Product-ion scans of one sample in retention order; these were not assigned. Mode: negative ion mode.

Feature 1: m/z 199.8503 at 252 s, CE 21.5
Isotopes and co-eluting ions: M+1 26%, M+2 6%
- Strong (25-100%): 199.850
- Weak (0-25%): 70.907,99.924

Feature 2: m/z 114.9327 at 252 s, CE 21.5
- Strong (25-100%): 99.924,114.933
- Weak (0-25%): 68.994,97.930

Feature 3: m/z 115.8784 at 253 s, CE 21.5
- Strong (25-100%): 99.924
- Weak (0-25%): 71.213,115.878

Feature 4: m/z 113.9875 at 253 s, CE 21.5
- Strong (25-100%): 68.994,69.998,71.035,97.930
- Weak (0-25%): 113.988

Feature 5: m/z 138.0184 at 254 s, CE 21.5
- Strong (25-100%): 138.018
- Weak (0-25%): 52.957,80.032,108.020

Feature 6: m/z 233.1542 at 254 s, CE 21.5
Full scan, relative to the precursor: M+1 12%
- Strong (25-100%): 233.154
- Weak (0-25%): 55.146,70.453,78.839,83.664,97.266,122.642,126.356,129.018

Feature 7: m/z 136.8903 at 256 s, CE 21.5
- Strong (25-100%): 70.040,136.890
- Weak (0-25%): 93.033,112.137

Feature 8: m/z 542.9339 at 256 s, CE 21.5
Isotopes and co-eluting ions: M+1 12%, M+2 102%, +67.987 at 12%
- Strong (25-100%): 54.117,56.707,63.002,80.572,97.270,99.149,114.386,219.489,267.246,282.691

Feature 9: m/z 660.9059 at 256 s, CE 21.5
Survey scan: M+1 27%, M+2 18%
- Strong (25-100%): 115.920,158.974
- Weak (0-25%): 65.004,100.932,201.149,279.232,396.317,429.081,554.010

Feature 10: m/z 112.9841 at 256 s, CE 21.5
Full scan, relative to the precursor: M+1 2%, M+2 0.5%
- Strong (25-100%): 68.994
- Weak (0-25%): 70.264,112.984

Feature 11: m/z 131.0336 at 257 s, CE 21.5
- Strong (25-100%): 70.905,87.043,99.924,113.925
- Weak (0-25%): 85.064,98.938,111.931,131.033

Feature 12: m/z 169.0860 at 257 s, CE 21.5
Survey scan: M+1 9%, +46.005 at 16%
- Strong (25-100%): 125.096,169.085
- Weak (0-25%): 71.049,102.906,134.893

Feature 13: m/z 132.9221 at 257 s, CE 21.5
- Strong (25-100%): 115.919
- Weak (0-25%): 100.932,116.920,132.922

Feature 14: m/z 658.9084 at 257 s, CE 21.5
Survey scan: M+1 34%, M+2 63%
- Strong (25-100%): 115.919,158.974
- Weak (0-25%): 87.931,100.932,116.910,162.041,254.818,449.966

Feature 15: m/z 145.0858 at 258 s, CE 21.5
- Strong (25-100%): 100.932,115.919
- Weak (0-25%): 83.049,99.924,101.060,101.933,116.919,116.927

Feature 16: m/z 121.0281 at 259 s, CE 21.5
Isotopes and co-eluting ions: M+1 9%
- Strong (25-100%): 121.028
- Weak (0-25%): 71.103,79.092

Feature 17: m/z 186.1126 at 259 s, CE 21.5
- Strong (25-100%): 125.096,186.113
- Weak (0-25%): 142.093,158.892

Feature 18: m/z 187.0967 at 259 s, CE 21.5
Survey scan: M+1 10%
- Strong (25-100%): 125.096,187.097
- Weak (0-25%): 97.930,98.938,99.924,113.925,115.919,142.928,143.898,159.893

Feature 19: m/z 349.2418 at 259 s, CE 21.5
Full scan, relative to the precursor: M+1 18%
- Strong (25-100%): 69.079,349.242
- Weak (0-25%): 198.024,219.021,291.048,303.939

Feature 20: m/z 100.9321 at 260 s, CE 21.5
- Strong (25-100%): 100.932
- Weak (0-25%): 70.582

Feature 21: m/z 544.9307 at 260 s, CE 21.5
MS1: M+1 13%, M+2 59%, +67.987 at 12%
- Strong (25-100%): 85.093,89.979,132.038,132.937,139.931,366.228,532.136

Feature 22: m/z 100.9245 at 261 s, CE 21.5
- Strong (25-100%): 100.925
- Weak (0-25%): 83.930

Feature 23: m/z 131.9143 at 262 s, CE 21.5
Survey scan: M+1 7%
- Strong (25-100%): 115.919
- Weak (0-25%): 99.924,100.932

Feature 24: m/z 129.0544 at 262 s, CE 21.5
- Strong (25-100%): 70.889,99.924,129.054
- Weak (0-25%): 85.028

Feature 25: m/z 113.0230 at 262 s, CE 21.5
- Strong (25-100%): 68.994

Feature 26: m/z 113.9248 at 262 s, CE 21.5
- Strong (25-100%): 113.925
- Weak (0-25%): 52.999,68.994,69.998,97.930

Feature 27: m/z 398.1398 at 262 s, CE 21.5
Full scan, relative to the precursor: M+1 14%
- Strong (25-100%): 99.924,144.922,353.143
- Weak (0-25%): 115.919,165.826,232.939,267.019,337.307,382.269

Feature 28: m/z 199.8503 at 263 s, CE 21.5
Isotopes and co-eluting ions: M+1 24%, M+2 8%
- Strong (25-100%): 199.850
- Weak (0-25%): 70.907,70.912,99.924

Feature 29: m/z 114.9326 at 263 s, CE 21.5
- Strong (25-100%): 99.924,114.933
- Weak (0-25%): 68.994,97.930

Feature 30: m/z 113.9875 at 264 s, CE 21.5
- Strong (25-100%): 68.994,69.998,71.035,97.930
- Weak (0-25%): 58.055,113.988

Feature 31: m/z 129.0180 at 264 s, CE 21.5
- Strong (25-100%): 73.063,85.028,99.925

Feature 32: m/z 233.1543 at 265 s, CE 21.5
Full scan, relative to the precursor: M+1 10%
- Strong (25-100%): 233.154
- Weak (0-25%): 83.049,188.944

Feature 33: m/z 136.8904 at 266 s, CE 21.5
- Strong (25-100%): 136.890
- Weak (0-25%): 70.037,70.041,87.017,88.947,93.033,93.044,119.988,133.030

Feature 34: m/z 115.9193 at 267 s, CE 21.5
- Strong (25-100%): 115.919
- Weak (0-25%): 70.944,70.948,99.924

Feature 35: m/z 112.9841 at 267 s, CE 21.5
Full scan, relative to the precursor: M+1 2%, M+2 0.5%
- Strong (25-100%): 68.994
- Weak (0-25%): 112.984

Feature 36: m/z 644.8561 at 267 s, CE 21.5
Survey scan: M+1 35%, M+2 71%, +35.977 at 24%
- Strong (25-100%): 100.932,115.919,144.922,178.964,526.323,611.447
- Weak (0-25%): 191.768,217.761

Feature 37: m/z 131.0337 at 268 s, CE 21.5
- Strong (25-100%): 70.905,99.924,113.925
- Weak (0-25%): 64.892,85.064,87.044,131.034

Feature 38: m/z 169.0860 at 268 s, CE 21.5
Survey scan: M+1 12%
- Strong (25-100%): 125.096,169.086
- Weak (0-25%): 59.977,71.049,104.007,116.047,134.893,161.878

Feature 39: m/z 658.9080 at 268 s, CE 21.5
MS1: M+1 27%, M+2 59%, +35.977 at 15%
- Strong (25-100%): 115.920,158.974
- Weak (0-25%): 53.977,66.981,100.932,199.134

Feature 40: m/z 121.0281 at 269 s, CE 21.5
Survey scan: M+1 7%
- Strong (25-100%): 121.028
- Weak (0-25%): 51.714,71.183,86.207,108.646

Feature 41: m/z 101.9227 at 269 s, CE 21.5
- Strong (25-100%): 99.924,101.923

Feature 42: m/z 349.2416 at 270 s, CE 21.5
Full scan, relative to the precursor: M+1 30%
- Strong (25-100%): 349.242
- Weak (0-25%): 51.602,64.911,70.541,70.545,120.172,175.649,248.437

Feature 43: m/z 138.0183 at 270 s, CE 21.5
- Strong (25-100%): 70.454,138.019
- Weak (0-25%): 51.854,69.377,70.457,70.719,108.020,110.553

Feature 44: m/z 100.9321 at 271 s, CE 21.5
- Strong (25-100%): 100.932
- Weak (0-25%): 83.929

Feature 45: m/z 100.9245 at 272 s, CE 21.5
- Strong (25-100%): 100.924
- Weak (0-25%): 83.930

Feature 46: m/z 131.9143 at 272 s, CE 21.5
- Strong (25-100%): 115.919
- Weak (0-25%): 99.924,100.932

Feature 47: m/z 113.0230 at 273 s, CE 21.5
- Strong (25-100%): 68.994
- Weak (0-25%): 69.443

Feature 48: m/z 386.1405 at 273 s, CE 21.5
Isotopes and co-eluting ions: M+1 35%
- Strong (25-100%): 99.924,115.919,144.922,341.142
- Weak (0-25%): 91.932,120.844,199.850

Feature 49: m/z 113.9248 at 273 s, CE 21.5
- Strong (25-100%): 113.925
- Weak (0-25%): 68.994,69.998,84.876,97.930

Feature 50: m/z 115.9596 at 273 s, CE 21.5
- Strong (25-100%): 99.924
- Weak (0-25%): 115.960

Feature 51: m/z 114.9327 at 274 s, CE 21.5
- Strong (25-100%): 99.924,114.933
- Weak (0-25%): 68.994,97.930

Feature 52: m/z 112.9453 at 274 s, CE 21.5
- Strong (25-100%): 68.994

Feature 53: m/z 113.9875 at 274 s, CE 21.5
- Strong (25-100%): 68.994,69.998,97.930
- Weak (0-25%): 106.088,113.987

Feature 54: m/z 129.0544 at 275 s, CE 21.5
- Strong (25-100%): 56.577,71.211,71.215,99.924,129.054

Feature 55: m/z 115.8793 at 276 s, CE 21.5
- Strong (25-100%): 70.086,99.924
- Weak (0-25%): 115.881

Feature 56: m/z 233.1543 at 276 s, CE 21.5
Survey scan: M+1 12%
- Strong (25-100%): 233.154
- Weak (0-25%): 61.370,70.449,70.453,79.297,83.049,86.064

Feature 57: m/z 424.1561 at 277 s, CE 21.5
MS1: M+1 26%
- Strong (25-100%): 99.924,115.919,144.922,379.158
- Weak (0-25%): 99.892,100.932,252.109

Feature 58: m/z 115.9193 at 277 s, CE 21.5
- Strong (25-100%): 115.919
- Weak (0-25%): 70.041,99.924

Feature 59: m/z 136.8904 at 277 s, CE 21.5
- Strong (25-100%): 136.890
- Weak (0-25%): 93.033,93.044,120.845

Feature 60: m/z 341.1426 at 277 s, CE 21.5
- Strong (25-100%): 341.142
- Weak (0-25%): 90.932,116.927,146.922,148.938,149.936,192.927,193.926,206.873,207.871

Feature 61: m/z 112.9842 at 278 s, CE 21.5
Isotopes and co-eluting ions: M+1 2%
- Strong (25-100%): 68.994
- Weak (0-25%): 112.984

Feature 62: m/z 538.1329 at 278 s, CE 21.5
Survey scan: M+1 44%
- Strong (25-100%): 99.924,199.850,200.858,379.159
- Weak (0-25%): 50.012,116.928,258.901,448.846

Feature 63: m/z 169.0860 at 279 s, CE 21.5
- Strong (25-100%): 125.096,169.086
- Weak (0-25%): 81.105,86.002

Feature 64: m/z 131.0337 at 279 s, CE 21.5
- Strong (25-100%): 99.924,113.925
- Weak (0-25%): 58.989,85.064,87.044,98.937,113.953,131.033

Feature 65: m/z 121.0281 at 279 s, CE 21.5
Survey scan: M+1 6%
- Strong (25-100%): 121.028
- Weak (0-25%): 57.671,71.182

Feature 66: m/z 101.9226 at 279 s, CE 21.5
- Strong (25-100%): 99.924,101.923

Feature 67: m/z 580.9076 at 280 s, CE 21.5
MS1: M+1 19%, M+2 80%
- Strong (25-100%): 52.978,71.066,71.071,91.021,110.917,158.975,223.028,239.060

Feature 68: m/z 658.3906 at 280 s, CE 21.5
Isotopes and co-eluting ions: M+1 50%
- Strong (25-100%): 379.158
- Weak (0-25%): 71.065,99.925,115.920,116.927,158.974,379.109,393.134

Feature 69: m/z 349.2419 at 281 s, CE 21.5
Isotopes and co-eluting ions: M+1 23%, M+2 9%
- Strong (25-100%): 349.242
- Weak (0-25%): 117.902,304.784,321.691,336.677

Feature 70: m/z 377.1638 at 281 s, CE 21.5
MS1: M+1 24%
- Strong (25-100%): 69.038,377.164
- Weak (0-25%): 69.042,82.090,97.930,114.933,259.848,269.324,287.857,359.154

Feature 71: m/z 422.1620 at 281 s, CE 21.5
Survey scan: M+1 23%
- Strong (25-100%): 97.930,113.925,142.928,377.164
- Weak (0-25%): 68.047,98.938,370.820

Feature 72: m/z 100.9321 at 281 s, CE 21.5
- Strong (25-100%): 99.924,100.925,100.932
- Weak (0-25%): 100.898,100.963

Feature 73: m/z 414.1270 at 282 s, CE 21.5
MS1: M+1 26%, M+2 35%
- Strong (25-100%): 379.159
- Weak (0-25%): 87.885,99.925,134.893,188.146,274.187

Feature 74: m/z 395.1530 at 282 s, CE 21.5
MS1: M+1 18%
- Strong (25-100%): 363.163,395.153
- Weak (0-25%): 97.984,115.919,299.932,353.009

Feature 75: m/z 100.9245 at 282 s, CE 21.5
- Strong (25-100%): 99.924,100.925,100.932
- Weak (0-25%): 100.899

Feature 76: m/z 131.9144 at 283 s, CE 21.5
- Strong (25-100%): 115.919
- Weak (0-25%): 99.924,100.932

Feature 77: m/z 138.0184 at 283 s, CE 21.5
- Strong (25-100%): 70.847,138.018
- Weak (0-25%): 52.737,57.623,70.485,85.472,108.020,128.644

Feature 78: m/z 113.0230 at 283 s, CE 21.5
- Strong (25-100%): 68.994

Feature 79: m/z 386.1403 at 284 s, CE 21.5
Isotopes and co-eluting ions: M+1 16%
- Strong (25-100%): 69.986,69.990,99.924,100.932,115.919,144.922,341.143
- Weak (0-25%): 168.878,337.949,384.404

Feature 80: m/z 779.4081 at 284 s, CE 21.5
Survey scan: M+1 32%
- Strong (25-100%): 71.034,170.054,607.331
- Weak (0-25%): 66.880,72.044,331.696,733.520

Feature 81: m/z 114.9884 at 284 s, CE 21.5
- Strong (25-100%): 99.924
- Weak (0-25%): 68.994,70.008,76.040,97.930,114.989

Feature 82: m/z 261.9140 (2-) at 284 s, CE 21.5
- Strong (25-100%): 71.208,71.214,71.217,149.936,193.926,203.858
- Weak (0-25%): 87.484,112.984,147.920,377.104

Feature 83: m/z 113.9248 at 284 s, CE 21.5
- Strong (25-100%): 68.994,69.998,113.925
- Weak (0-25%): 53.007,96.114,97.930

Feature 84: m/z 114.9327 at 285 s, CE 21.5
- Strong (25-100%): 99.924,114.933
- Weak (0-25%): 68.994,97.930

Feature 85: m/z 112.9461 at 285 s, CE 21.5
- Strong (25-100%): 68.994
- Weak (0-25%): 69.347

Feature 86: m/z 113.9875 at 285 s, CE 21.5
- Strong (25-100%): 68.994,69.998,97.930
- Weak (0-25%): 71.036,113.987

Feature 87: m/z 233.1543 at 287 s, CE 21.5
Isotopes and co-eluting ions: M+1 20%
- Strong (25-100%): 233.154
- Weak (0-25%): 115.918,129.018,169.998

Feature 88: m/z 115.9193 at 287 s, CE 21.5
- Strong (25-100%): 115.919
- Weak (0-25%): 99.924

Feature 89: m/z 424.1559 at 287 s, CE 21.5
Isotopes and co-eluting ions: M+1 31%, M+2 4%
- Strong (25-100%): 99.924,115.919,144.922,379.158
- Weak (0-25%): 100.932,116.927,393.137

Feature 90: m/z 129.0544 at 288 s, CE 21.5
- Strong (25-100%): 53.008,80.045,85.028,99.924,129.055

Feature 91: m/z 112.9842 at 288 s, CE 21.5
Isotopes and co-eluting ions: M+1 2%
- Strong (25-100%): 68.994
- Weak (0-25%): 69.465,112.984

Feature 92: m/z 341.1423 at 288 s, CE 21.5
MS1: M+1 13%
- Strong (25-100%): 341.142
- Weak (0-25%): 90.932,115.919,116.927,146.922,149.936,192.928,193.926,206.873,222.840

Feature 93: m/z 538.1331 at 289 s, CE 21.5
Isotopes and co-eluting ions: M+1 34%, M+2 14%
- Strong (25-100%): 99.924,199.850,200.858,379.158
- Weak (0-25%): 115.919,116.927,158.974,258.901,463.089,479.079

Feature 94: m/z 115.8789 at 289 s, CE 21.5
- Strong (25-100%): 99.924
- Weak (0-25%): 70.838

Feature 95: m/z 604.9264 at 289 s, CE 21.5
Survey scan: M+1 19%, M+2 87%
- Strong (25-100%): 62.075,106.049,255.234,260.716,266.097,271.776

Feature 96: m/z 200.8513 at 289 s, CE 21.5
- Strong (25-100%): 99.924

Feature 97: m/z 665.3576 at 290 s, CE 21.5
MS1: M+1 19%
- Strong (25-100%): 665.357
- Weak (0-25%): 67.910,73.930,158.960,158.973,442.291

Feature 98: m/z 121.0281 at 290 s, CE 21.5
- Strong (25-100%): 121.028
- Weak (0-25%): 57.092,69.903,77.316,97.267,114.352

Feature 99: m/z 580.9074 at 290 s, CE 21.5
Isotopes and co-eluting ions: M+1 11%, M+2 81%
- Strong (25-100%): 158.974,279.164,510.992,536.198,568.204

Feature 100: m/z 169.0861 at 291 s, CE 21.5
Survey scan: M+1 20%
- Strong (25-100%): 69.009,125.096
- Weak (0-25%): 71.049,169.087

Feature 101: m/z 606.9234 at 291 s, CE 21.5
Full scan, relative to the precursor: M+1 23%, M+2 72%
- Strong (25-100%): 101.911,171.102,255.234,363.962,496.725

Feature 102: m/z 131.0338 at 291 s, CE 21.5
- Strong (25-100%): 69.031,99.924,113.925
- Weak (0-25%): 67.058,87.044

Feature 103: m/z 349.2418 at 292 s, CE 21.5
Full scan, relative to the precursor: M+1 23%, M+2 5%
- Strong (25-100%): 349.242
- Weak (0-25%): 70.661,213.135

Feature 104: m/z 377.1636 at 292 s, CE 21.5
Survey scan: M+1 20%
- Strong (25-100%): 377.163
- Weak (0-25%): 97.930,113.924,114.933,213.985,219.071,373.132

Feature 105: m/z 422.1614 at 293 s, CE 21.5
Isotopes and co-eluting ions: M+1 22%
- Strong (25-100%): 69.040,97.930,377.162
- Weak (0-25%): 69.036,98.937,113.925,142.928,284.013,298.952

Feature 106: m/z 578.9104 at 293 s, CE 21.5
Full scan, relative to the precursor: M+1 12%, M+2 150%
- Strong (25-100%): 69.356,69.360
- Weak (0-25%): 71.115,82.669,84.824,88.118,97.265,197.363,266.569,344.825

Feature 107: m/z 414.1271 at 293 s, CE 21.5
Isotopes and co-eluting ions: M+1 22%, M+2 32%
- Strong (25-100%): 69.896,69.900,379.158
- Weak (0-25%): 99.925,116.927,134.893,168.855,327.899,371.404,394.266

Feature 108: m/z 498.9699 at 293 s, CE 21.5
- Strong (25-100%): 71.208,71.214,71.217,80.688,197.110
- Weak (0-25%): 78.264,141.716,149.251,394.270

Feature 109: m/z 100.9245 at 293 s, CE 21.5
- Strong (25-100%): 99.924,100.925,100.932
- Weak (0-25%): 100.896,100.903,100.965

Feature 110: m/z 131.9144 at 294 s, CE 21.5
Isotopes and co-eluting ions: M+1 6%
- Strong (25-100%): 115.919
- Weak (0-25%): 99.924,100.932

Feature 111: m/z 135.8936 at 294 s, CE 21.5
- Strong (25-100%): 69.414,135.893
- Weak (0-25%): 63.365,66.818,69.734,74.645,87.216,97.264,97.269,112.239

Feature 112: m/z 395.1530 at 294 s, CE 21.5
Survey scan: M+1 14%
- Strong (25-100%): 363.162,395.153
- Weak (0-25%): 100.932,115.919,116.927,157.821,173.050,209.092

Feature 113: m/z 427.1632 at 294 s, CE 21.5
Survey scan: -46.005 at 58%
- Strong (25-100%): 369.157
- Weak (0-25%): 52.023,222.782,382.164

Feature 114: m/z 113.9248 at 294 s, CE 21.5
- Strong (25-100%): 68.994,69.998,113.925
- Weak (0-25%): 97.930

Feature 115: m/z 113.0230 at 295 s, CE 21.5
- Strong (25-100%): 68.994

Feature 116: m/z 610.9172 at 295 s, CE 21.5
- Strong (25-100%): 69.062,69.066
- Weak (0-25%): 115.919,158.974,224.780,279.232,339.993,528.554,573.833,594.931

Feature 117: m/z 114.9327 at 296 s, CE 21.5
- Strong (25-100%): 99.924,114.933
- Weak (0-25%): 68.994,69.920,97.930

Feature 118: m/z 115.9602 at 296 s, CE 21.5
- Strong (25-100%): 99.924
- Weak (0-25%): 70.570,115.961

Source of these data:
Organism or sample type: Solanum lycopersicum
Instrument: Thermo Q Exactive Plus Orbitrap
Strain: Moneymaker
Extract: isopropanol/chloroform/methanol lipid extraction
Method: C30 reversed phase, negative mode
Treatment: hypoxia (48 h waterlogging)
Material: roots
Title: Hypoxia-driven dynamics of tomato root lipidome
